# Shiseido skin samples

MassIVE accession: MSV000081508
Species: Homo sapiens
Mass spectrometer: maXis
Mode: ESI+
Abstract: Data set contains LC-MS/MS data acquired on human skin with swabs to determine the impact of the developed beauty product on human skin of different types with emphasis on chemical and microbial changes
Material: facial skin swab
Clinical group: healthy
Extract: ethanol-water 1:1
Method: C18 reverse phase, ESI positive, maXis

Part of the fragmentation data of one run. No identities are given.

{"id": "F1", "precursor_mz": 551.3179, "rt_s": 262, "peakList": [[89.0619,12],[103.0836,7],[117.0868,9],[133.0849,16],[147.1025,19],[193.0887,8],[220.1001,9],[221.1326,10],[223.1483,9],[251.0751,8],[262.1203,7],[374.8320,7],[383.1638,8],[395.2260,7],[398.8782,8],[405.2054,8],[421.8546,7],[439.2006,9],[494.2713,9],[494.9888,9],[498.7820,10],[524.7908,7],[526.9811,14],[527.9928,11],[535.6274,8],[548.8589,18],[549.3353,17],[551.3215,100]]}

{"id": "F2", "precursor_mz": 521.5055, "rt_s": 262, "peakList": [[133.0853,19],[133.1049,13],[249.0000,12],[249.1726,12],[251.0845,15],[274.8902,12],[277.0913,16],[299.1402,15],[301.9230,19],[312.9657,16],[315.2264,12],[348.9859,14],[351.8327,12],[360.8398,12],[375.2007,13],[402.1865,18],[411.2525,14],[429.4776,12],[473.4792,14],[496.1491,15],[498.4914,82],[498.9948,22],[499.4942,12],[502.2515,12],[507.5052,100],[507.9951,24],[516.4873,23],[519.3212,19]]}

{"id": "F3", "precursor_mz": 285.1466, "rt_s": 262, "peakList": [[109.0999,5],[136.9375,5],[154.9394,8],[172.9519,9],[183.1725,5],[183.1910,6],[190.9619,7],[192.9543,12],[210.9885,5],[220.0120,9],[228.9763,6],[230.1203,17],[237.1310,5],[239.1218,50],[240.1288,11],[240.2303,86],[241.9707,7],[246.9907,22],[248.1273,50],[249.1230,8],[256.0333,7],[257.1331,7],[267.9199,7],[269.1483,5],[274.0384,12],[276.1420,100],[276.7841,5],[285.1435,13]]}

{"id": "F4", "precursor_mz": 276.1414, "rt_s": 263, "peakList": [[95.0900,11],[117.0204,11],[174.8937,8],[183.1682,11],[190.9624,9],[200.9470,8],[212.9225,11],[214.9297,9],[218.9411,9],[220.0159,9],[228.9800,19],[230.1198,24],[231.1179,24],[234.9519,21],[235.8659,11],[238.0127,9],[239.1247,68],[239.2385,10],[240.2336,88],[241.2322,22],[244.0303,10],[244.8238,12],[246.9985,10],[248.1307,24],[248.9431,10],[252.9551,16],[274.0360,23],[276.1455,100]]}

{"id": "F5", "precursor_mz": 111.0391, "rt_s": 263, "peakList": [[89.0051,57],[97.0275,74],[97.9744,14],[99.8960,11],[109.0383,100]]}

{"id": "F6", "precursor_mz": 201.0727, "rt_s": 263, "peakList": [[140.9649,7],[148.1008,17],[159.9674,13],[166.9336,8],[176.9781,3],[182.0819,11],[182.1065,11],[182.9828,11],[183.1528,12],[194.9878,13],[201.0744,100]]}

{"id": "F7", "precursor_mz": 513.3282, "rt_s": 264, "peakList": [[240.2323,75],[241.2348,20],[274.1039,9],[359.3270,3],[513.3293,100]]}

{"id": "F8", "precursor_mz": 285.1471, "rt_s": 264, "peakList": [[136.9306,26],[148.1201,18],[154.9742,16],[168.0272,4],[183.1720,6],[187.0967,15],[190.9675,21],[225.0396,15],[228.9761,26],[229.0072,21],[238.0334,17],[239.1226,13],[240.2307,100],[241.1163,23],[241.2359,29],[243.9064,21],[244.9493,15],[247.1431,23],[248.1343,60],[253.9335,8],[256.0157,18],[257.1352,18],[266.9472,13],[269.9165,17],[270.9183,13],[274.0319,29],[276.1421,97],[277.1467,16]]}

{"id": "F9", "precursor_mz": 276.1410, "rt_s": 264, "peakList": [[140.0656,18],[154.9509,21],[190.9681,11],[194.9087,14],[212.9082,12],[228.9774,13],[230.1118,14],[230.9335,14],[235.9590,15],[238.0103,6],[239.1244,57],[240.2354,66],[241.2358,16],[241.8270,8],[242.8316,6],[242.9124,15],[246.9844,21],[248.1279,33],[252.0023,17],[252.9553,17],[254.2413,6],[256.0266,13],[257.1330,40],[259.0760,13],[263.9308,12],[266.9586,31],[274.0459,19],[276.1401,100]]}

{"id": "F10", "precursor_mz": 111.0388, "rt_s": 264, "peakList": [[79.0151,20],[81.5204,28],[88.0233,72],[89.4998,16],[98.5133,46],[99.1572,9],[99.5315,100],[99.5743,5],[101.1575,4]]}

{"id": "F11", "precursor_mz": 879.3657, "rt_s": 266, "peakList": [[238.1732,7],[241.1982,8],[275.0100,10],[349.0292,11],[367.0175,16],[453.3340,68],[455.3385,9],[471.3461,11],[491.2768,28],[492.2889,9],[509.2883,19],[527.3066,11],[539.2287,7],[545.3129,8],[546.3164,8],[599.3271,9],[609.3128,10],[703.3407,13],[721.3447,14],[739.3412,11],[838.0803,8],[861.3650,63],[862.3589,34],[873.7983,9],[875.0141,8],[875.5420,12],[876.8015,8],[879.3662,100]]}

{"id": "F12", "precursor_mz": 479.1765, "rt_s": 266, "peakList": [[103.0778,17],[168.1104,16],[175.1485,23],[177.0049,20],[177.1632,19],[189.9795,17],[214.9868,22],[251.1452,22],[261.0140,17],[293.0230,22],[311.0300,24],[312.9416,15],[340.0846,16],[349.0468,23],[350.6602,15],[378.9662,15],[397.8743,15],[425.3375,17],[428.8626,22],[431.1901,18],[431.6947,20],[440.1854,96],[440.6895,100],[441.6963,20],[442.6974,19],[447.4457,15],[453.3368,43],[471.3402,50]]}

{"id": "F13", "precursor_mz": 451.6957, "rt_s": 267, "peakList": [[109.1028,11],[152.9840,7],[158.9993,11],[186.9876,11],[189.0070,8],[189.1585,10],[205.0005,8],[214.9859,15],[217.1598,12],[222.9896,8],[232.9976,37],[251.0143,12],[275.0100,7],[285.2217,8],[293.0151,11],[311.0311,14],[312.2421,9],[317.2062,12],[367.0182,15],[369.2397,8],[407.3340,9],[431.1807,10],[440.1872,100],[440.6887,41],[441.1920,20],[441.6891,8],[442.1907,7],[449.2604,10]]}

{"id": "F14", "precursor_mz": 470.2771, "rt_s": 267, "peakList": [[75.0438,8],[89.0628,8],[103.0748,14],[117.0954,9],[147.1053,19],[152.0621,7],[175.1487,7],[177.1109,10],[207.0528,6],[209.1196,9],[246.1390,7],[251.0784,7],[253.1660,12],[263.0472,7],[297.1848,7],[330.1420,8],[341.2162,7],[359.2045,9],[365.0872,10],[374.7911,6],[383.6986,8],[432.6859,7],[450.8238,7],[467.2740,16],[467.7559,11],[467.8088,10],[468.2796,14],[470.2836,100]]}

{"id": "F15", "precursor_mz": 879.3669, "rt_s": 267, "peakList": [[181.1106,17],[189.1634,18],[222.0564,19],[332.8683,17],[367.0244,39],[369.0503,18],[374.8059,22],[444.3533,19],[456.8075,26],[481.4214,24],[486.6801,29],[639.1728,23],[659.2612,29],[666.7436,16],[674.7085,20],[702.3826,20],[737.2097,19],[742.7047,27],[801.3282,16],[808.8256,16],[820.8002,17],[828.0818,20],[829.5989,18],[833.7639,19],[836.7569,23],[861.3513,20],[862.3489,29],[879.3616,100]]}

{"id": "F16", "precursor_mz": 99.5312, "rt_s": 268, "peakList": [[81.5208,83],[90.0001,69],[99.5296,100]]}

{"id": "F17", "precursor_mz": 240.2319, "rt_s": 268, "peakList": [[89.0581,4],[107.0713,4],[109.1044,5],[116.0032,4],[124.0794,6],[130.0160,5],[133.0964,6],[155.9213,6],[158.9908,6],[184.1760,6],[194.9069,4],[195.9505,5],[211.9599,4],[221.9311,8],[223.1351,1],[228.1401,6],[231.1118,7],[232.9289,5],[234.2114,1],[237.0859,4],[240.2333,100]]}

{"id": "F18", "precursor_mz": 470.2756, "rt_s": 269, "peakList": [[103.0769,52],[117.0904,11],[131.0934,11],[133.0944,14],[179.1026,15],[184.1666,11],[187.1088,13],[224.1369,23],[266.1057,13],[272.0916,13],[281.1139,17],[314.6658,15],[318.8318,15],[361.1774,12],[370.8778,12],[371.0499,12],[374.1891,21],[392.0412,12],[392.8153,10],[419.4586,17],[433.2650,11],[434.4574,13],[436.2183,16],[439.1545,17],[467.2564,13],[467.8602,20],[468.2958,14],[470.2762,100]]}

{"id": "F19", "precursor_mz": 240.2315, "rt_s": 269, "peakList": [[89.0605,13],[161.9558,12],[185.8969,12],[200.0157,7],[202.9445,12],[203.9200,8],[208.9244,10],[209.9463,7],[214.9134,13],[230.9305,10],[240.2312,100]]}

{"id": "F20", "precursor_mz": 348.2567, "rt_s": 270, "peakList": [[102.0908,29],[184.1694,100],[185.1650,11],[199.1022,9],[212.2005,87],[212.2388,7],[213.2062,18],[238.8717,7],[243.0421,8],[245.8775,6],[251.0486,7],[251.9068,8],[256.0891,7],[266.9563,8],[273.8645,15],[285.1440,8],[288.8513,8],[289.9082,9],[301.1499,7],[306.9109,9],[312.8881,10],[316.8423,8],[318.9072,11],[327.1158,10],[330.0002,6],[333.1976,6],[346.3086,6],[348.2588,25]]}

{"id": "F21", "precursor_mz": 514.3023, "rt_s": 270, "peakList": [[80.9474,7],[87.0790,6],[103.0760,13],[131.1099,7],[147.0968,6],[149.0942,8],[199.0903,8],[201.1117,8],[221.1320,8],[234.9008,6],[245.1369,8],[290.8929,7],[297.1726,8],[314.2928,6],[330.3836,6],[357.8663,7],[367.2286,7],[379.8861,7],[392.1158,9],[397.8521,7],[423.8105,8],[465.2322,9],[496.3289,7],[509.2882,7],[510.0063,7],[511.2908,15],[511.7943,16],[514.3040,100]]}

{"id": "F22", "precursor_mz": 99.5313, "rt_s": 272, "peakList": [[79.5194,10],[88.0235,60],[88.5259,13],[90.5270,29],[97.0313,21],[99.5308,100]]}

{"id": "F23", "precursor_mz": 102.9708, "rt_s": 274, "peakList": [[79.0215,29],[84.9581,100],[88.0222,24],[102.9700,85]]}

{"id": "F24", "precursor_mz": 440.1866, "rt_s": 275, "peakList": [[89.0578,40],[107.0502,40],[157.0173,38],[183.8962,69],[199.0897,44],[209.1389,59],[214.9761,45],[227.1637,39],[247.0820,100],[255.1231,60],[284.1844,38],[311.8809,51],[315.3383,47],[324.3985,54],[325.8698,54],[348.7841,56],[378.8291,41],[385.0986,43],[388.8484,56],[399.8507,39],[408.1884,65],[409.1137,45],[420.8337,47],[421.9466,61],[431.9115,41],[435.2315,42],[437.8945,47],[440.1850,80]]}

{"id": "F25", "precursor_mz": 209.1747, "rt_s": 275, "peakList": [[84.0840,51],[113.1378,49],[114.1083,55],[145.0136,40],[149.1013,35],[158.0922,34],[164.9267,61],[168.9255,42],[173.9326,60],[186.9639,58],[187.8389,8],[189.1215,54],[190.1075,100],[190.9735,37],[204.9523,53]]}

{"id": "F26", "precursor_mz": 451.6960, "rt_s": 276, "peakList": [[103.0758,100],[117.0917,30],[129.0602,34],[133.0907,30],[147.1008,46],[168.0449,40],[177.1097,43],[191.1291,54],[195.1084,52],[265.8900,32],[268.9907,50],[276.1850,29],[280.9258,31],[284.1182,29],[289.0071,35],[334.0131,31],[362.1559,29],[368.3208,31],[380.2747,36],[407.3066,30],[412.8624,29],[415.1498,29],[425.2545,30],[431.6857,65],[432.1819,32],[436.4992,32],[439.1808,33],[440.2389,35]]}

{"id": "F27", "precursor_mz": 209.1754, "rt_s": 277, "peakList": [[128.1039,57],[130.0995,71],[133.0891,100],[150.0612,52],[158.0932,84],[158.1109,88],[159.0932,44],[168.0807,70],[171.0777,81],[179.0832,80],[183.9516,68],[185.0478,83],[190.1065,79]]}

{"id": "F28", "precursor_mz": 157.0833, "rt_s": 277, "peakList": [[96.9999,10],[107.0181,8],[115.9681,7],[120.9758,1],[133.9799,21],[136.9633,13],[142.9871,14],[157.0839,100]]}

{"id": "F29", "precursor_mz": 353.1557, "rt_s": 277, "peakList": [[178.2191,2],[187.0450,5],[202.1162,4],[209.1374,3],[218.1033,5],[232.0957,5],[255.9120,6],[261.0970,5],[262.1808,6],[272.8864,5],[273.9055,5],[275.0730,3],[281.9262,6],[282.9436,6],[293.2139,5],[301.2174,7],[308.8994,7],[309.9209,5],[310.8983,5],[311.8811,6],[314.9480,5],[322.8645,9],[328.8628,6],[331.8558,4],[341.2125,7],[351.2095,4],[351.3182,4],[353.1589,100]]}

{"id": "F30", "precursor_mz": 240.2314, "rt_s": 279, "peakList": [[85.1018,8],[130.0153,3],[133.0658,4],[133.0842,7],[149.0386,6],[166.9742,5],[191.9340,2],[203.9176,11],[212.9219,6],[213.9179,6],[217.0794,5],[228.1353,6],[240.2338,100]]}

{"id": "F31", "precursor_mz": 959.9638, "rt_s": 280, "peakList": [[246.1909,13],[347.2262,15],[365.2706,12],[419.1621,11],[432.9768,11],[449.1366,11],[502.1960,10],[524.4912,9],[526.9858,9],[557.3525,16],[557.7745,18],[564.7614,18],[613.2250,13],[659.6688,45],[661.8903,17],[666.1987,14],[685.0870,13],[723.9849,14],[764.6859,9],[813.1957,17],[824.7873,21],[911.5717,9],[924.6218,18],[939.3116,13],[943.0417,16],[945.0727,13],[957.9890,13],[959.9700,100]]}

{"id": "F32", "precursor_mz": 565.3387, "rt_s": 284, "peakList": [[89.0606,5],[143.1074,5],[175.1183,6],[181.0850,8],[222.1398,6],[268.9487,5],[309.1768,5],[322.3601,6],[323.3761,5],[323.8862,5],[333.1768,5],[340.8981,7],[345.1939,5],[349.9050,7],[365.8177,5],[373.2099,6],[388.8759,7],[389.1120,10],[412.1158,7],[449.2025,8],[516.7631,5],[526.9468,7],[562.3376,20],[562.4143,5],[562.8294,15],[563.3217,10],[563.3604,12],[565.3391,100]]}

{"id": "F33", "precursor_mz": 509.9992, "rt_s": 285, "peakList": [[89.0620,28],[101.0578,19],[103.0733,51],[117.0893,29],[133.0864,48],[147.1037,47],[161.1160,19],[173.0504,19],[175.1126,19],[177.1133,52],[182.1012,24],[195.0816,21],[211.9515,22],[221.1402,21],[231.0614,19],[345.1738,19],[428.9068,24],[453.9446,26],[488.3123,20],[498.4954,100],[498.6047,19],[498.9867,25],[499.5214,24],[502.3351,23],[507.3240,23],[507.4946,87],[507.5865,22],[507.9457,37]]}

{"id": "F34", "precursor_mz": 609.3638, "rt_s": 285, "peakList": [[131.0792,7],[135.1014,6],[171.0992,6],[199.0345,6],[224.1362,7],[225.0913,6],[269.0160,6],[284.8605,8],[355.1567,7],[409.8314,6],[422.3792,7],[423.7993,9],[435.2077,6],[438.3438,7],[446.8397,8],[465.3082,9],[504.8125,9],[512.3156,6],[553.7432,7],[576.2515,7],[582.8090,7],[583.9911,9],[592.9734,7],[606.3699,7],[606.4064,7],[606.8921,14],[607.3838,7],[609.3594,100]]}

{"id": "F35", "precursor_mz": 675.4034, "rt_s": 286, "peakList": [[95.0816,9],[117.0903,7],[147.0985,6],[149.0777,8],[153.0379,9],[161.1188,8],[273.1273,6],[389.1909,5],[393.2093,8],[397.8150,6],[419.4056,7],[445.7585,8],[489.3055,6],[509.9295,6],[526.7119,8],[534.2751,7],[543.6212,7],[600.1254,6],[612.2473,5],[627.7231,6],[630.8721,5],[640.0681,7],[672.3788,7],[672.8774,5],[672.9204,16],[673.3892,6],[673.4191,11],[675.4031,100]]}

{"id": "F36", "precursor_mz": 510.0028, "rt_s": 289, "peakList": [[184.0788,18],[210.9713,17],[228.9144,19],[229.9176,31],[243.1229,22],[311.9387,23],[352.8033,18],[362.0485,17],[368.9616,24],[391.7632,17],[395.8293,18],[406.8930,18],[434.7879,22],[440.7905,20],[451.4891,32],[462.8008,17],[475.8462,26],[480.4846,17],[484.8478,17],[490.4981,19],[498.4896,100],[506.8091,31],[507.0155,18],[507.3094,66],[507.4947,69],[508.0021,56],[508.2853,27],[509.9994,25]]}

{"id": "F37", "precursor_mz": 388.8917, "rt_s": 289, "peakList": [[160.0811,25],[204.1707,21],[231.1180,29],[253.9178,27],[261.9052,32],[292.8604,24],[292.9058,47],[314.8457,43],[315.8564,21],[316.8554,41],[331.8740,25],[332.8607,31],[333.8087,24],[334.2713,23],[344.8582,35],[346.8571,20],[350.8778,19],[352.3900,19],[352.8681,31],[359.3512,32],[366.8711,35],[368.8703,37],[369.3729,33],[370.8765,39],[372.9263,24],[374.8760,25],[387.2161,24],[388.8951,100]]}

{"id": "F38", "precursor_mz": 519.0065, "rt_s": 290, "peakList": [[95.0138,27],[103.0751,18],[117.0906,30],[147.1018,25],[243.0845,20],[259.9413,18],[321.9237,23],[348.9016,18],[350.1657,19],[389.2259,23],[412.8471,18],[417.2389,25],[451.4907,25],[458.2942,18],[469.8360,19],[480.9933,22],[498.9899,56],[499.6744,19],[500.5015,24],[505.2948,20],[507.4908,100],[509.9984,23],[513.9935,18],[515.2681,22],[516.2969,21],[516.5041,28],[517.2749,26],[519.0067,43]]}

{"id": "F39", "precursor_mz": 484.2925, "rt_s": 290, "peakList": [[103.0743,9],[117.0934,6],[133.0880,15],[154.0563,4],[161.1186,6],[197.1300,3],[221.1162,4],[224.1309,3],[235.1528,3],[249.1088,3],[251.1800,4],[253.1486,5],[263.9193,4],[275.1525,4],[310.9192,3],[355.3139,3],[369.8916,4],[387.9201,4],[403.9057,4],[428.8436,7],[446.8613,3],[447.8516,3],[449.2305,4],[450.9572,4],[481.2873,11],[481.7925,5],[482.2857,9],[484.2940,100]]}

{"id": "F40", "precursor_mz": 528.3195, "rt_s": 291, "peakList": [[89.0611,2],[103.0755,15],[117.1003,1],[129.0926,2],[143.0546,1],[147.1008,5],[161.1183,2],[171.0677,1],[171.0969,2],[175.1324,2],[177.1055,2],[180.1040,5],[185.0738,1],[199.0962,3],[217.1423,2],[248.1304,1],[268.1570,1],[282.1779,2],[299.1794,2],[311.2017,2],[442.7016,1],[502.7675,1],[507.4972,3],[525.3087,6],[525.8178,8],[526.3068,3],[526.3486,3],[528.3193,100]]}

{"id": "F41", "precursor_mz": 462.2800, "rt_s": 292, "peakList": [[81.0364,3],[103.0763,11],[117.0893,4],[147.1034,4],[158.0938,4],[161.1188,6],[223.9270,4],[240.2292,9],[241.1284,3],[246.1465,4],[247.1000,3],[273.8998,3],[289.1550,4],[347.8146,4],[368.8958,3],[407.2278,5],[416.2360,4],[418.9099,3],[446.8629,6],[459.2742,10],[459.7178,3],[459.7781,10],[460.2859,5],[462.2808,100]]}

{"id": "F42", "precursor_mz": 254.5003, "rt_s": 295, "peakList": [[120.0989,7],[128.1136,9],[154.9460,13],[167.9078,8],[172.9542,18],[184.1699,85],[185.1711,8],[194.0644,10],[198.9291,22],[208.0090,7],[216.9412,26],[217.9450,8],[220.0999,11],[222.9871,9],[228.9809,16],[230.2210,11],[232.9382,11],[234.1199,7],[234.9529,80],[235.1270,6],[235.9440,25],[239.1479,6],[240.2305,100],[241.2305,8],[248.1270,21],[251.1362,8],[251.9335,15],[252.9626,50]]}

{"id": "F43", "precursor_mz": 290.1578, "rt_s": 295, "peakList": [[172.9488,7],[192.9621,18],[193.9405,21],[210.9682,13],[228.9786,20],[234.9921,14],[240.0690,25],[246.9848,16],[248.8871,16],[258.9524,25],[262.2230,8],[265.1190,26],[268.2628,100],[269.2688,24],[269.9225,12],[270.8802,17],[271.9219,24],[272.0999,17],[274.0347,31],[288.2938,14]]}

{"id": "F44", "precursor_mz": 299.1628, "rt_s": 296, "peakList": [[117.0998,40],[133.0660,38],[133.0866,41],[136.9359,28],[175.9334,36],[189.9688,43],[192.9453,33],[205.1668,42],[213.9774,24],[218.8988,27],[233.8931,25],[240.2320,31],[240.2711,29],[250.9406,33],[252.9143,33],[253.1382,77],[263.1581,51],[263.9169,42],[268.2680,60],[269.2801,28],[271.8935,30],[280.9401,26],[281.2456,25],[282.9021,33],[283.1725,50],[290.1568,100],[290.9041,37],[297.1322,33]]}

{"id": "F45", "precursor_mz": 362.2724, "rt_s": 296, "peakList": [[102.0922,13],[127.1144,3],[146.0548,3],[163.0771,3],[184.1694,100],[185.1750,15],[202.1770,3],[217.0941,3],[240.2317,85],[241.2341,17],[242.2379,5],[256.0917,3],[273.1386,4],[274.9946,4],[275.1862,4],[290.9086,3],[301.1541,9],[302.1540,3],[327.3013,3],[328.2685,3],[360.6971,5],[362.2738,21]]}

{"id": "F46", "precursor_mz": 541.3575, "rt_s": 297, "peakList": [[147.0998,17],[193.1337,12],[231.1457,11],[256.9671,13],[268.2629,100],[274.1192,11],[282.9084,13],[302.8496,12],[330.9804,14],[339.9640,12],[349.1829,10],[357.0388,10],[392.8261,13],[404.4874,11],[424.9832,12],[430.3636,11],[431.7554,10],[453.9545,15],[455.2544,10],[486.4739,14],[487.2852,13],[507.4963,45],[507.9998,16],[508.3231,10],[516.5137,15],[517.9773,16],[529.1325,13],[541.3611,70]]}

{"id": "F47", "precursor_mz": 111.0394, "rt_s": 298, "peakList": [[79.0186,28],[87.0095,30],[88.0232,100],[91.0336,31],[97.0281,70]]}

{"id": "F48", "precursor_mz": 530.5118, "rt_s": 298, "peakList": [[157.9263,33],[221.1385,30],[233.9751,38],[253.9110,37],[321.9194,29],[355.1577,33],[368.3693,47],[379.8511,43],[387.0608,30],[392.8322,36],[398.9964,40],[425.5096,66],[441.4906,46],[446.8563,33],[467.5402,43],[487.4714,36],[492.2806,48],[493.3104,40],[498.4878,39],[507.4989,63],[508.0027,100],[508.8259,32],[523.7899,37],[525.0439,46],[527.9554,44],[528.3151,58],[528.8266,37],[528.8963,33]]}

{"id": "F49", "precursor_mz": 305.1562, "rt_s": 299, "peakList": [[95.0935,2],[176.1218,3],[241.0808,5],[249.9037,6],[252.8766,8],[256.2575,6],[258.9310,4],[268.2613,3],[281.1151,5],[286.9349,13],[293.9704,4],[301.0963,3],[301.9189,9],[303.0345,5],[303.1382,8],[305.1563,100]]}

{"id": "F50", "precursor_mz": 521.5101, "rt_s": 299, "peakList": [[147.1094,16],[186.9901,12],[302.9402,14],[308.8699,20],[334.9779,12],[349.2217,12],[349.8960,23],[363.8306,12],[369.3665,14],[372.8204,12],[375.7783,20],[409.0180,16],[438.2315,16],[440.5107,24],[446.3761,15],[447.8501,14],[448.7785,12],[451.9819,13],[498.2622,14],[498.4966,100],[498.9975,14],[501.3416,17],[502.8900,16],[504.8793,14],[506.8326,13],[507.4999,88],[507.9990,20],[519.3146,23]]}

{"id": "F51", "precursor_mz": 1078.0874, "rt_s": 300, "peakList": [[157.0838,100],[157.1149,5],[158.0832,15],[317.1144,5],[329.1896,3],[501.2830,5],[718.3508,5],[734.6395,5],[779.3370,5],[790.0047,6],[802.3798,4],[855.3009,6],[866.6498,4],[873.0543,4],[893.1471,3],[896.3038,3],[921.9940,11],[932.6681,6],[941.3362,5],[944.0056,4],[977.2531,7],[1003.6591,4],[1026.7529,5],[1038.1046,5]]}
